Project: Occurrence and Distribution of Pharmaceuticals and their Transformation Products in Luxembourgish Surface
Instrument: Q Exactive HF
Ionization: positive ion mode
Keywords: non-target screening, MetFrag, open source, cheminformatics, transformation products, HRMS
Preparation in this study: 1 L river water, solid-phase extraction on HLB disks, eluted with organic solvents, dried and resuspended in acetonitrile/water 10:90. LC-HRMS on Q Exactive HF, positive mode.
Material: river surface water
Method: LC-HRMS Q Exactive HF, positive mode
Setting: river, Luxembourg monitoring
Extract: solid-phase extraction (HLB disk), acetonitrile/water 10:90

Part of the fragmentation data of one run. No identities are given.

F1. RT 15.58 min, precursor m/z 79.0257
63.9979 (100) 61.0108 (35) 62.0186 (8)

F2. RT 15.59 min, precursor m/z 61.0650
61.0109 (100) 61.0650 (88) 61.0399 (19)

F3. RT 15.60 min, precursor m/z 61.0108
61.0650 (100) 61.0109 (92) 61.0399 (20)

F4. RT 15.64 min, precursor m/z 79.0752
63.9979 (100) 61.0108 (35) 62.0186 (9)

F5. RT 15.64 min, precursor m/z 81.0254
65.9937 (100) 63.0066 (37) 64.0144 (9)

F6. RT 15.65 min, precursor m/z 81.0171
81.0171 (100) 65.9937 (58) 63.0066 (21) 64.0144 (5)

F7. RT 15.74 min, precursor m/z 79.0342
63.9978 (100) 61.0108 (35) 62.0186 (8)

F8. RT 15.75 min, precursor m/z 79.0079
63.9979 (100) 61.0108 (34) 62.0187 (9)

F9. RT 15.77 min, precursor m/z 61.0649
61.0650 (100) 61.0109 (99) 61.0399 (20)

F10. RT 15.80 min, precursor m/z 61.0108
61.0650 (100) 61.0109 (77) 61.0399 (17)

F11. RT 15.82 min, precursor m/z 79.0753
63.9978 (100) 61.0108 (35) 62.0186 (8)

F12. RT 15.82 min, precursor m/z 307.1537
307.1522 (100) 289.1794 (20) 289.1429 (19) 249.1467 (16) 261.1484 (15) 229.1224 (15) 123.0806 (13) 151.0756 (12) 95.0857 (11) 261.1854 (11) 247.1330 (10) 243.1377 (10) 109.1012 (9) 179.1067 (9) 201.1277 (9) 219.1373 (9) 137.0963 (9) 215.1437 (9)

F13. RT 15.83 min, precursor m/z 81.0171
81.0171 (100) 65.9937 (58) 63.0066 (21) 64.0144 (5) 79.0543 (2)

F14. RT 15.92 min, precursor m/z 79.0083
63.9979 (100) 61.0108 (35) 62.0186 (8)

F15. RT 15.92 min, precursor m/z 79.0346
63.9979 (100) 61.0108 (34) 62.0187 (8)

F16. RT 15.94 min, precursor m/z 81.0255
65.9937 (100) 63.0066 (36) 64.0144 (8)

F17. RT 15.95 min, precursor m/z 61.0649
61.0109 (100) 61.0650 (98) 61.0399 (22)

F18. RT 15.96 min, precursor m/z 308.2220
308.2204 (100) 291.1955 (39) 273.1849 (38) 255.1745 (18) 290.2111 (17) 175.1119 (13) 133.1013 (12) 193.1225 (12) 161.0963 (11) 245.1904 (10) 147.1169 (10) 121.1012 (9) 171.1170 (9) 81.0700 (9) 107.0857 (8) 145.1014 (8) 93.0700 (8) 95.0856 (7)

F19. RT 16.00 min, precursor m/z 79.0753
63.9979 (100) 61.0108 (34) 62.0186 (8)

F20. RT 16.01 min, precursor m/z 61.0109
61.0650 (100) 61.0109 (82) 61.0399 (16)

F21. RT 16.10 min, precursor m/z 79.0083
63.9978 (100) 61.0108 (34) 62.0186 (9)

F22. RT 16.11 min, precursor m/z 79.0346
63.9978 (100) 61.0108 (35) 62.0186 (8)

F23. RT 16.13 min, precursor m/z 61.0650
61.0650 (100) 61.0109 (72) 61.0399 (16)

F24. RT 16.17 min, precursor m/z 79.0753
63.9978 (100) 61.0108 (35) 62.0186 (8)

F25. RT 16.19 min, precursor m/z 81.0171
81.0171 (100) 65.9937 (57) 63.0066 (21) 64.0144 (5) 79.0543 (2)

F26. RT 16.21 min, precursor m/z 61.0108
61.0650 (100) 61.0109 (64) 61.0399 (14)

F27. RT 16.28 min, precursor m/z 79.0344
63.9978 (100) 61.0108 (34) 62.0186 (8)

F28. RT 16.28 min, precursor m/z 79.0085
63.9979 (100) 61.0108 (35) 62.0186 (8)

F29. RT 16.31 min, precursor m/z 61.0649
61.0650 (100) 61.0109 (75) 61.0399 (16)

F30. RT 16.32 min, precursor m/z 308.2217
308.2202 (100) 291.1954 (31) 273.1850 (18) 245.1902 (7) 290.2112 (6) 137.0962 (5) 193.1225 (5) 107.0857 (5) 95.0857 (5) 133.1013 (4) 109.1014 (4) 255.1744 (4) 123.0805 (4) 125.0964 (4) 161.0962 (4) 165.0912 (4) 93.0701 (4) 170.1177 (4)

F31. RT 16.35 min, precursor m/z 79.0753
63.9978 (100) 61.0108 (35) 62.0186 (8)

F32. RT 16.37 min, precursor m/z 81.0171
81.0171 (100) 65.9937 (56) 63.0066 (21) 64.0144 (5) 79.0543 (3)

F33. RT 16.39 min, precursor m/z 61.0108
61.0650 (100) 61.0109 (60) 61.0399 (15)

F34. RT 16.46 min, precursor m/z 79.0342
63.9979 (100) 61.0108 (35) 62.0186 (9)

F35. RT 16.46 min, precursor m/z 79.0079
63.9978 (100) 61.0108 (35) 62.0186 (8)

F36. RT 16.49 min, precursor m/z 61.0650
61.0650 (100) 61.0109 (74) 61.0399 (17)

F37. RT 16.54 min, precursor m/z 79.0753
63.9979 (100) 61.0108 (34) 62.0186 (8)

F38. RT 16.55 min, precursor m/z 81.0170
81.0171 (100) 65.9937 (58) 63.0066 (21) 64.0144 (5) 79.0543 (2)

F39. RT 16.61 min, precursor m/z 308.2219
308.2203 (100) 291.1954 (30) 273.1852 (17) 193.1226 (8) 290.2112 (7) 245.1904 (7) 179.1068 (6) 95.0857 (6) 139.0757 (5) 137.0963 (5) 161.0961 (5) 123.0804 (5) 107.0857 (5) 255.1743 (4) 93.0700 (4) 263.2003 (4) 99.0807 (4) 165.0910 (4)

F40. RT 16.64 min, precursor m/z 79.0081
63.9979 (100) 61.0108 (34) 62.0187 (9)

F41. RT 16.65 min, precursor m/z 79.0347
63.9979 (100) 61.0109 (34) 62.0187 (9)

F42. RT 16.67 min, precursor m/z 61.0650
61.0650 (100) 61.0109 (54) 61.0399 (14)

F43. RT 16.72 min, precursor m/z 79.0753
63.9979 (100) 61.0108 (34) 62.0186 (8)

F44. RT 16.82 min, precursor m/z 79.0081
63.9978 (100) 61.0108 (35) 62.0186 (8)

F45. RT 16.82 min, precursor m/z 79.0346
63.9978 (100) 61.0108 (34) 62.0186 (9)

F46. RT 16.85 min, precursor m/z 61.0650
61.0650 (100) 61.0109 (50) 61.0399 (14)

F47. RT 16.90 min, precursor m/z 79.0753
63.9978 (100) 61.0108 (34) 62.0186 (8)

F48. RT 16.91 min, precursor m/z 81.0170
81.0171 (100) 65.9936 (58) 63.0066 (21) 64.0144 (5) 79.0543 (3)

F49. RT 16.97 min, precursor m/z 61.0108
61.0650 (100) 61.0109 (54) 61.0399 (14)

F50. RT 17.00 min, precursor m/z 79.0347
63.9979 (100) 61.0108 (34) 62.0186 (8)

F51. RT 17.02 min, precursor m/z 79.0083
63.9978 (100) 61.0108 (35) 62.0186 (8)

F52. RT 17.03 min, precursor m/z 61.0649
61.0650 (100) 61.0109 (51) 61.0399 (14)

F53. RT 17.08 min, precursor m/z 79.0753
63.9978 (100) 61.0108 (34) 62.0186 (8)

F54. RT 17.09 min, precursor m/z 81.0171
81.0171 (100) 65.9936 (57) 63.0066 (21) 64.0144 (5) 79.0543 (2)

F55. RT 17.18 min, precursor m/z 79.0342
63.9978 (100) 61.0108 (35) 62.0186 (8)

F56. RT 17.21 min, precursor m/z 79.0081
63.9979 (100) 61.0108 (33) 62.0186 (9)

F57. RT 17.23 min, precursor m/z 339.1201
339.1233 (100) 321.1505 (92) 109.1014 (85) 321.1852 (74) 95.0857 (71) 293.1918 (59) 107.0857 (48) 121.1014 (46) 83.0856 (43) 123.0806 (43) 293.1549 (41) 149.1332 (40) 279.1392 (40) 159.1170 (39) 109.0650 (38) 133.1013 (38) 307.2075 (38) 173.1329 (37)

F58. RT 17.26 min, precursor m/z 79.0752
63.9979 (100) 61.0108 (35) 62.0186 (8)

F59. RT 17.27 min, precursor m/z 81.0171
81.0171 (100) 65.9937 (58) 63.0066 (21) 64.0144 (5) 79.0543 (3)

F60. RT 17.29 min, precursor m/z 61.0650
61.0650 (100) 61.0109 (55) 61.0399 (14)

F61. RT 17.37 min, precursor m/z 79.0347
63.9978 (100) 61.0108 (35) 62.0186 (9)

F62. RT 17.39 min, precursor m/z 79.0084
63.9979 (100) 61.0108 (35) 62.0186 (8)

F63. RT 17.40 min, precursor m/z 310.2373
310.2354 (100) 293.2111 (48) 275.2006 (17) 247.2057 (8) 125.0962 (7) 170.1177 (5) 137.0962 (4) 265.2164 (4) 163.1118 (4) 107.0857 (4) 81.0700 (4) 121.1014 (4) 133.1013 (3) 149.0962 (3) 109.1013 (3) 167.1068 (3) 57.0701 (3) 95.0857 (3)

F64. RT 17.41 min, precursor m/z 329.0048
205.1225 (100) 98.9843 (81) 177.1276 (53) 265.1435 (26) 237.1486 (18) 233.1172 (12) 174.9924 (6) 219.1382 (4) 187.1120 (4)

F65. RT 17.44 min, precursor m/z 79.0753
63.9978 (100) 61.0108 (34) 62.0186 (8)

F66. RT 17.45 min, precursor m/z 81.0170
81.0171 (100) 65.9936 (58) 63.0066 (21) 64.0144 (5) 79.0543 (3)

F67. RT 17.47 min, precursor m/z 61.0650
61.0650 (100) 61.0109 (45) 61.0399 (11)

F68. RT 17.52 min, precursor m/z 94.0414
94.0415 (100) 66.0466 (18) 65.0388 (2) 92.0578 (2) 53.0389 (1)

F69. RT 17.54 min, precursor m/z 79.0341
63.9978 (100) 61.0108 (35) 62.0186 (8)

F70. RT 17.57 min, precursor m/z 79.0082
63.9978 (100) 61.0108 (35) 62.0186 (9)

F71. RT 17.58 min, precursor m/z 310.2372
293.2112 (100) 310.2358 (57) 275.2007 (27) 247.2057 (10) 170.1176 (8) 109.1013 (8) 113.0961 (8) 137.0962 (7) 125.0961 (6) 95.0857 (6) 81.0700 (6) 292.2273 (6) 265.2166 (6) 151.1120 (6) 163.1119 (5) 167.1068 (5) 107.0857 (5) 121.1013 (5)

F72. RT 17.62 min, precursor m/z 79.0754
63.9978 (100) 61.0108 (34) 62.0186 (8)

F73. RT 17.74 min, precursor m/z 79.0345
63.9979 (100) 61.0108 (34) 62.0186 (8)

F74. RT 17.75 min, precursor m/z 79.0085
63.9978 (100) 61.0108 (35) 62.0186 (9)
